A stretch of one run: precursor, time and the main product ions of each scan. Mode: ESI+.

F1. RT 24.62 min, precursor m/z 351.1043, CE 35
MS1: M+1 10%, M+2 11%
122.9252 6
152.9978 7
157.1000 19
189.1853 25
289.1015 11
290.7591 7
307.0877 11
319.1032 19
333.2589 100
336.1229 5

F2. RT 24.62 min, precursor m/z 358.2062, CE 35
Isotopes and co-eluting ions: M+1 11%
132.9884 3
151.0077 100
313.0316 14

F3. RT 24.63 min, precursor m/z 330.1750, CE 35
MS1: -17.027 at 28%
101.9230 2
106.0245 5
151.0732 18
198.2292 2
286.2907 4
311.2620 7
312.3064 100
313.0014 68

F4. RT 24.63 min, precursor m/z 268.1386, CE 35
89.0218 91
212.0719 10
223.1314 16
226.8995 13
233.0586 35
249.2176 15
250.2111 100
250.9323 93
259.0338 20
262.0833 9

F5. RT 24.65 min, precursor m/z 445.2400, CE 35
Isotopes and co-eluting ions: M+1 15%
133.0278 3
151.0092 100
197.0844 3
312.3235 6
313.0225 41
401.1934 10
427.1979 3

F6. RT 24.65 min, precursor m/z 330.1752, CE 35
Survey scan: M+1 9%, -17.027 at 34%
101.9612 2
106.0345 5
151.0137 16
167.9863 2
268.2548 3
285.3355 3
286.3256 5
288.8884 7
312.2612 100
312.9311 86

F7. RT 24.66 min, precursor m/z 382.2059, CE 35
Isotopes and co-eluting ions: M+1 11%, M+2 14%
149.1582 31
167.1173 54
293.1924 29
294.1191 26
301.0100 27
311.2330 27
321.9150 26
336.2473 40
364.2089 100
365.1675 30

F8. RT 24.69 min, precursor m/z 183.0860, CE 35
136.9764 20
147.0645 8
164.9810 100

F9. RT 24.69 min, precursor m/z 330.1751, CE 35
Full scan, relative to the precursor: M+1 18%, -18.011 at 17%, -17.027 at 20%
102.0263 22
105.9857 41
151.0222 100
266.9454 13
285.6902 9
288.9435 19
295.0161 10
298.0142 9
311.3102 23
316.0072 9

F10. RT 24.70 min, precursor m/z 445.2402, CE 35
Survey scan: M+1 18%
132.9146 6
151.0515 100
179.0575 3
197.0580 7
283.0503 3
312.2429 10
313.0373 41
401.2055 14
427.0750 9
428.8483 3

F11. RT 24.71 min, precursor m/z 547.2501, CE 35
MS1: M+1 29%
165.0124 6
183.0486 100
347.0319 2
364.9540 3
366.2131 5
366.9154 3
385.0515 2
528.9663 40

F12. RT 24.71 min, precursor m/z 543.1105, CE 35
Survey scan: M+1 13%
233.1431 5
309.1282 9
319.1622 4
336.9213 100
412.2357 8
413.0776 67
524.5355 2
525.2402 8

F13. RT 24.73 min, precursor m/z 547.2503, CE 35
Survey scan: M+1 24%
165.0693 19
182.9745 100
236.8475 3
362.9694 3
364.9836 4
415.2665 2
417.1299 2
419.1581 2
511.0842 4
529.0797 40

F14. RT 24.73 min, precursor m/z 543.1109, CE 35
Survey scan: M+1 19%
233.0871 5
308.9757 11
319.1691 4
336.9349 100
337.8820 3
412.3131 12
413.1242 67
525.2173 12

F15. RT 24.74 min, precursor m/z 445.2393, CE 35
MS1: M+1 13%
133.0215 4
151.0550 100
179.2095 4
197.1056 8
312.3464 7
313.0283 48
357.1747 3
401.2821 24
427.2120 14
429.0951 5

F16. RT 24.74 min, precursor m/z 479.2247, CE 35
146.9223 4
165.0574 17
183.0564 100
297.1288 3
303.2302 3
461.2806 6

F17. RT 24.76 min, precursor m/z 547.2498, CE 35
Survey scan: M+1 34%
165.0154 13
183.0525 100
340.9825 2
344.7487 8
346.7728 3
364.8624 2
417.0392 4
418.8698 7
528.4761 17
529.1644 32

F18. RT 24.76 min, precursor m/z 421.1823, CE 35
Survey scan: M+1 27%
137.0432 7
146.9865 3
157.0089 3
164.9465 16
182.9621 100
403.1840 4

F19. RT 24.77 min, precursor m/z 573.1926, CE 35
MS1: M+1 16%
165.0624 11
183.0127 100
345.0372 2

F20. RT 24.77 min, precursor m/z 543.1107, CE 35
183.0827 3
233.0347 8
309.0578 11
318.9690 6
336.1080 8
337.0613 100
413.0391 86
525.2026 11

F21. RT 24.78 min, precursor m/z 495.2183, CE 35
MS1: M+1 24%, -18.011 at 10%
150.9703 100
165.0895 6
182.9870 31
265.2382 2
311.9165 4
312.9367 46
319.1422 3
347.3741 2
376.8228 3
477.3018 15

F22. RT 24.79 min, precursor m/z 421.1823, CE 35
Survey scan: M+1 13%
137.0651 7
165.0296 13
183.0226 100

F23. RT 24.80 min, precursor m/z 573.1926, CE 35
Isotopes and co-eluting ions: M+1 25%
165.0487 14
182.9850 100
344.9818 3
391.1376 4

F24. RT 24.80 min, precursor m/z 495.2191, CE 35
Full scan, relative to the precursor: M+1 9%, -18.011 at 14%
151.0495 100
164.9759 7
183.0055 39
312.8435 48
377.1355 2
459.1278 2
477.0765 9

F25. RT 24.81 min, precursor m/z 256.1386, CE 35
130.1363 30
131.0939 9
210.1193 22
212.2402 19
214.8475 8
221.0189 11
227.9307 15
238.0709 77
239.0610 100
246.8274 12

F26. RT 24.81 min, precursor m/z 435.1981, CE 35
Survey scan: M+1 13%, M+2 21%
137.0674 6
147.0479 4
164.9823 15
183.0615 100
207.0997 5
417.1942 8

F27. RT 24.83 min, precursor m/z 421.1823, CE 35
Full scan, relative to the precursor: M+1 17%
137.0518 7
165.0643 14
182.9786 100

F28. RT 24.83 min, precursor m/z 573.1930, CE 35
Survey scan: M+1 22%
164.9487 13
182.9875 100
345.3096 4
391.0716 4

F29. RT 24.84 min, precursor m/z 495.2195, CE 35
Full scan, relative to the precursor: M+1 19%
151.0811 100
164.9499 5
183.1149 40
311.7836 4
312.8403 44
333.1164 2
477.0747 10

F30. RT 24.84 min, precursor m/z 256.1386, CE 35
102.0355 4
130.0803 35
130.9030 7
155.9760 6
172.9926 5
195.9243 9
210.1999 13
214.9660 9
227.9360 13
239.1606 100

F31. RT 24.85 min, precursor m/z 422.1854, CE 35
138.0964 6
147.0818 3
157.1226 2
165.0019 14
166.0391 20
183.0161 100
184.0728 88
304.0701 2
377.4571 2
403.0485 4

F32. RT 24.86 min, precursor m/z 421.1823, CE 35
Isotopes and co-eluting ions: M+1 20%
122.8973 3
137.0828 6
137.9438 4
164.9094 8
165.9519 14
183.0328 89
184.1088 100
259.8758 3
305.0258 2
404.1055 3

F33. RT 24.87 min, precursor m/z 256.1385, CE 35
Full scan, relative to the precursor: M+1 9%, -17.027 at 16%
120.9771 8
130.0835 62
210.0234 13
211.0677 21
211.9904 14
220.1581 10
228.1205 16
238.0971 50
239.0856 100
246.9543 29

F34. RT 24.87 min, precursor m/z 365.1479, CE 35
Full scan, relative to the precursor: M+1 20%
137.0356 5
165.0148 17
183.0810 100
203.0226 12
217.1991 5
230.9854 11
279.2828 6
319.0865 10
321.1014 10
347.1327 44

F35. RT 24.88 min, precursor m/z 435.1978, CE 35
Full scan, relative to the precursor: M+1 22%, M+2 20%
136.9973 10
147.0916 4
165.0041 15
183.0130 100
207.0532 3
273.0747 4
389.1891 5
417.1924 8

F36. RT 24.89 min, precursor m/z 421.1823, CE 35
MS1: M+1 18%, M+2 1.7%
136.9952 6
138.1086 5
157.1628 2
165.0948 10
165.9934 7
182.9505 100
184.0432 82
259.9837 2
292.0646 3
404.2881 4

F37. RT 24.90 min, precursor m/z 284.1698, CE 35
95.0813 37
135.1290 32
239.0504 88
247.3017 50
248.1932 47
249.0113 56
265.2567 51
266.1496 60
267.1074 32
270.1391 100

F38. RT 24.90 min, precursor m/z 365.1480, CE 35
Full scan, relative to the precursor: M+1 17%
165.0251 12
183.1193 100
203.0482 18
217.0492 7
231.0410 20
247.1362 7
319.1967 17
329.0018 11
333.1503 11
347.0508 42

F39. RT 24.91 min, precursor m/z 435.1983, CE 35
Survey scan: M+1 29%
137.0063 7
146.8747 4
164.9475 17
183.0406 100
207.0272 4
359.0685 3
389.0952 4
399.1889 3
417.0945 12

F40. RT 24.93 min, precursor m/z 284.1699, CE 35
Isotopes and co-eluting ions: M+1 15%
95.0981 36
149.0590 32
163.2039 28
238.9931 70
247.1635 75
249.1363 46
265.2534 67
266.1217 100
267.0939 35
270.2251 57

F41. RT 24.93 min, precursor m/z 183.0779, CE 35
136.9712 3
138.0738 21
165.9486 100

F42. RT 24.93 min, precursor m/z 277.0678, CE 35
147.0956 5
160.8971 5
177.0450 8
201.0706 4
231.0934 17
235.1938 100
241.0147 6
249.1345 8
259.1435 61
267.2651 7

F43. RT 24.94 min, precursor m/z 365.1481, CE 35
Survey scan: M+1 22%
165.0273 24
183.0433 100
202.9385 14
217.1749 7
231.1154 18
251.1933 10
266.7743 8
319.3284 13
332.9144 21
347.1546 67

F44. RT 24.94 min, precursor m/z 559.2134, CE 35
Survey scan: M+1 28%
165.0784 15
183.0511 100
197.0183 4
433.0665 2
540.9760 24

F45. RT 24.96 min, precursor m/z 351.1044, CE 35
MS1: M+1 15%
170.9876 4
189.0181 11
216.8105 3
256.1008 3
287.1618 4
305.3339 3
315.1893 2
319.0167 4
322.7480 4
333.2092 100

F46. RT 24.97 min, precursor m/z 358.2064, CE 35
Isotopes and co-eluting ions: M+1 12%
133.0226 4
151.0075 100
313.0955 13

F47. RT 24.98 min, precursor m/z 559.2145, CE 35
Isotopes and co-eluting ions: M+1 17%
164.9777 24
179.0790 3
183.0520 100
196.8630 4
427.2953 3
441.2142 2
541.0810 33

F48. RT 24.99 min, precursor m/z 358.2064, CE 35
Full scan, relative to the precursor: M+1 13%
133.1196 3
151.0345 100
312.7650 19
340.4044 17

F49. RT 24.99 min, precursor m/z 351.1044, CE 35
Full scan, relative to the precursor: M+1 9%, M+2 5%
122.9737 4
189.0454 11
203.0358 4
213.0777 5
291.9148 4
305.3504 8
315.3263 6
319.2500 4
333.2000 100
349.2540 4

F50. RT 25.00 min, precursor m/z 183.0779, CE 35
136.9953 22
147.0152 4
165.0532 100

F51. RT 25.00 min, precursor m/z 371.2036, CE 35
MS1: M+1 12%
133.0502 100
136.9511 3
164.9523 8
183.0893 38
203.0141 11
208.8876 6
215.0668 6
241.2177 7
327.3468 5
353.1451 15

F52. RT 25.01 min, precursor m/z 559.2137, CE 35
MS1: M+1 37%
165.0333 17
183.1171 100
196.9521 4
345.4156 2
377.2451 4
427.1368 2
541.0771 32

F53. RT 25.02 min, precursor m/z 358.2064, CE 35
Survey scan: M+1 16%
132.9495 3
151.0133 100
312.9307 15
340.4025 15

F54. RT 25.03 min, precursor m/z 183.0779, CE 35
136.9951 22
146.9537 6
164.9683 100

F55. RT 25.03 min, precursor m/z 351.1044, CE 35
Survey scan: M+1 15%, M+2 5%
149.0578 7
187.9953 9
189.1319 17
285.2741 6
305.2128 5
307.2395 7
315.1923 11
319.1099 10
333.1883 100
334.2636 6

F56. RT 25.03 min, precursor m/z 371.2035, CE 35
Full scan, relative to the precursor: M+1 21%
119.0186 4
133.1081 100
176.9971 4
182.9753 31
203.0697 7
209.0679 8
239.0410 4
241.0891 7
325.1723 5
353.2120 5

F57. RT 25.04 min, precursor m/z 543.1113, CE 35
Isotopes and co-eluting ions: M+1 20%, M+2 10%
233.0756 7
309.0158 10
310.0923 6
319.0909 5
337.0079 100
337.9630 70
413.0342 75
414.0050 61
525.1525 9
526.1906 14

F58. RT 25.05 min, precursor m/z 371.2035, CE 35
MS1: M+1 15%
133.0289 100
165.0631 6
183.1073 10
203.0314 11
208.9516 11
223.2239 6
239.0651 6
241.0804 6
327.0771 5
353.1502 7

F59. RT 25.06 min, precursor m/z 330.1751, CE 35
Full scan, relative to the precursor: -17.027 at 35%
106.0770 8
150.9405 25
167.8597 14
198.1913 2
284.1511 3
295.0084 10
313.1051 100
320.6971 3

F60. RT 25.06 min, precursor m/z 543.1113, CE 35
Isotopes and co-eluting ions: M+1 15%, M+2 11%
233.0924 6
308.9982 12
310.1163 7
337.0080 100
337.9943 79
412.4616 6
413.0897 81
414.1371 69
525.2302 8
526.2518 14

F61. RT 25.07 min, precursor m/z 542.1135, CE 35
232.2065 5
233.0901 5
308.0634 9
309.0846 6
319.0917 6
335.9534 94
337.0629 64
411.9951 100
413.0443 28
524.1627 15

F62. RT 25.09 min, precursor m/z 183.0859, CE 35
129.0630 2
137.0573 20
141.8819 2
147.0423 11
165.0016 100

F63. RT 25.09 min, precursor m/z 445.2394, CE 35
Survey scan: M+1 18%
133.0324 3
151.0367 100
312.8268 52
401.2724 7
427.1317 3

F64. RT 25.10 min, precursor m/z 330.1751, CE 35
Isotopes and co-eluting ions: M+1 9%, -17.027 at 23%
102.0750 11
106.0486 15
150.9832 46
168.0324 32
254.1388 4
284.1541 9
288.9901 3
294.8534 5
302.3137 4
313.0208 100

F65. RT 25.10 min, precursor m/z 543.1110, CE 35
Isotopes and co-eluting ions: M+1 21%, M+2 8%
233.0579 7
309.0543 11
310.0370 6
319.1405 4
337.0045 100
338.0404 60
412.9846 85
414.0410 56
525.1069 9
526.2626 11

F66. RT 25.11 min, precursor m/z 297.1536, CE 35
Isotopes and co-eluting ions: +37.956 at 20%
99.0004 9
132.8456 10
134.9763 31
193.0414 6
206.9622 6
211.0910 47
223.0952 5
252.9926 6
279.0910 100
281.1237 32

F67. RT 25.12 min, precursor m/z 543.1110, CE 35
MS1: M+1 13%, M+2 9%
232.9886 7
309.0901 12
319.1265 5
336.2092 14
337.0687 100
412.1938 19
413.0878 68
524.5693 4
525.2844 9

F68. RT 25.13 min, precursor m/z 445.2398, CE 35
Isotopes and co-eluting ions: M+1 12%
151.0566 100
312.2117 7
312.8418 36
401.3085 8

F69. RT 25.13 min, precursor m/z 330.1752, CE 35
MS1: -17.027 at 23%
102.0622 4
105.9451 3
149.9306 3
150.9724 14
168.0492 9
295.0222 3
311.3504 9
312.3609 100
313.0934 39

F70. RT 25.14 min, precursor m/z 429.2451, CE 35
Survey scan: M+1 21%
133.0945 59
134.9614 52
215.0898 22
267.2733 11
297.0490 100
299.1171 7
313.1774 6
383.0025 7
393.3787 10
411.1681 56

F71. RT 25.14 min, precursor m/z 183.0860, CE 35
129.0262 3
137.0353 18
141.8629 4
146.9924 17
164.9445 100

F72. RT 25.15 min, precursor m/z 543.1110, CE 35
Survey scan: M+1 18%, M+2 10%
233.0688 6
309.0768 11
319.1341 5
336.2664 17
337.0357 100
412.1730 16
413.0500 72
524.1352 2
525.1727 11

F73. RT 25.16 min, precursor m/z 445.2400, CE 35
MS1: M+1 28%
132.9730 2
150.9830 100
312.2952 14
312.9605 37
401.1866 5

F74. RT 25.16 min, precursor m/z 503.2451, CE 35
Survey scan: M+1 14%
145.1074 5
163.0135 8
208.9974 34
239.0067 100
241.0587 5
258.7510 14
294.9504 30
309.1940 6
370.6889 99
485.2942 6

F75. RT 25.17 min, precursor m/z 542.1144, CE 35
233.0477 5
307.9952 11
309.0497 6
318.1760 3
319.1337 4
335.9379 100
337.0412 62
411.9233 100
413.0969 24
524.2153 17

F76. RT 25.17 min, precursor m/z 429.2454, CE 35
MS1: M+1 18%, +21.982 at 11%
133.0760 77
134.8916 64
180.9467 5
215.2380 11
267.2079 10
278.7822 10
296.8585 100
313.2383 12
393.4037 13
411.3409 40

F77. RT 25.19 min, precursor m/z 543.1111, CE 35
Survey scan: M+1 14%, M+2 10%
233.0686 8
309.0987 13
319.1132 6
337.1268 100
412.2245 19
413.0499 81
525.2327 13

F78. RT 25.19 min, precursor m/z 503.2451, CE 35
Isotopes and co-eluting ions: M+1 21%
162.9267 8
208.8326 25
239.0280 100
258.8444 13
265.2353 8
294.9944 24
353.0778 5
370.2789 29
370.9260 58
485.1265 5

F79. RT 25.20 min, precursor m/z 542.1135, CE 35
233.0503 5
308.0579 11
309.1119 9
318.0919 4
319.1564 4
335.9843 100
337.0644 66
411.9865 97
413.0612 23
524.1332 14

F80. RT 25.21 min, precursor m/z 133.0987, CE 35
86.9246 100

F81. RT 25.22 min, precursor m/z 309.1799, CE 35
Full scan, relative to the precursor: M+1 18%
131.0101 3
147.0120 3
177.0949 100
263.0953 6
291.0997 17

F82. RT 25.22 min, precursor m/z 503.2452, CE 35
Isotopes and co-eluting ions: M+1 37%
162.9686 7
209.0123 40
238.9473 100
258.7693 18
265.0620 5
295.0161 24
341.1686 6
370.3661 17
370.9746 93
485.0214 11

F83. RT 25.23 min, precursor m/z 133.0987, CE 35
86.9371 100

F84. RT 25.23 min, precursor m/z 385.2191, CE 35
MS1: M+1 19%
133.0845 60
205.0595 17
223.0620 9
229.2103 8
237.0202 5
247.0999 10
265.1263 87
331.2184 7
349.1259 30
367.1476 100

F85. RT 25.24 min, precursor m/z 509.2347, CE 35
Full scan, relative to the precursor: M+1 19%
147.1007 10
178.9613 58
180.8221 9
182.9356 4
196.9898 69
305.0802 4
347.1014 4
358.7527 3
482.2910 3
491.0673 100

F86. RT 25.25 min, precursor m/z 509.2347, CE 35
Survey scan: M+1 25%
147.0117 22
179.0293 58
180.9939 9
196.9276 91
323.1060 3
340.8553 4
347.1570 3
377.1132 3
462.9606 2
491.0213 100

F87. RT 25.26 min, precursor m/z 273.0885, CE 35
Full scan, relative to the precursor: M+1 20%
140.1563 10
140.9420 100

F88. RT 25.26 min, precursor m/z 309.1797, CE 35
133.0681 3
177.0262 100
263.0983 4
273.2124 2
291.0726 19

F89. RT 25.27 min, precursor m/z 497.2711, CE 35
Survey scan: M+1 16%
151.9068 2
167.0977 5
184.8572 2
236.7974 6
321.1003 100
335.1683 4
339.1093 3
478.4787 9
479.1293 45

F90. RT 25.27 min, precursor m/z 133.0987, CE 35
86.9215 100

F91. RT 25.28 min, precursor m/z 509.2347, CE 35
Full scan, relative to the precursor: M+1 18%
147.0345 21
179.0436 48
197.0181 73
305.0074 4
311.1072 5
346.9772 3
358.2107 5
358.8957 5
377.1374 6
491.0174 100

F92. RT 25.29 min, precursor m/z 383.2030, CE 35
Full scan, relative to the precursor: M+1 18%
132.9578 93
149.0495 3
203.0246 3
216.9526 6
221.0939 7
235.0286 16
253.0185 100
307.1807 9
337.0688 3
365.0033 12

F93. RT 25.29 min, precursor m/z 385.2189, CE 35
132.9581 54
205.0800 8
218.9747 6
223.1547 10
229.1454 5
247.1218 8
265.0416 56
301.1843 6
349.1047 14
367.1370 100

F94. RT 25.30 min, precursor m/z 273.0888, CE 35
140.1401 10
140.9712 100

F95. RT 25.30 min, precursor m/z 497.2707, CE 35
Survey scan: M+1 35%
148.9452 2
166.9934 5
268.1644 3
293.2289 3
321.0602 100
335.1517 3
346.7106 2
364.9730 3
478.9978 44

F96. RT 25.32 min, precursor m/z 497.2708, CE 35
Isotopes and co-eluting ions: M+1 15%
149.1414 4
167.0194 8
184.8724 3
236.8802 6
293.1473 4
320.9979 100
329.0536 3
335.1013 3
346.7454 6
479.0600 52

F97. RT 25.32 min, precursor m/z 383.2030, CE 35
133.0526 75
203.0454 5
217.1013 6
220.9801 6
234.9979 14
253.1324 100
307.3190 4
365.1050 7

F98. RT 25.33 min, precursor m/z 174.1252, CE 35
59.9451 9
84.0211 13
96.0124 40
96.9158 31
114.0273 100
128.0589 20
144.9447 21
152.9771 19
156.0390 97
157.0540 11

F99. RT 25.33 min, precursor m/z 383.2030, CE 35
133.0563 43
205.0580 8
219.0321 5
223.0737 12
247.2015 11
255.0595 7
265.1146 57
331.1468 4
349.2404 17
367.1372 100

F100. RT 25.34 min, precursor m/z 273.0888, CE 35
140.9467 100
255.2433 3

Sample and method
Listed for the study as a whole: Petroselinum crispum, blank sample
Acquired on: LTQ-FT (Thermo Fisher Scientific)
Sample: tissue: shoot; cultivar: Paramount; organism: Petroselinum crispum; treatment: greenhouse grown, 15N labeled
Project: LC-MS analysis of parsley
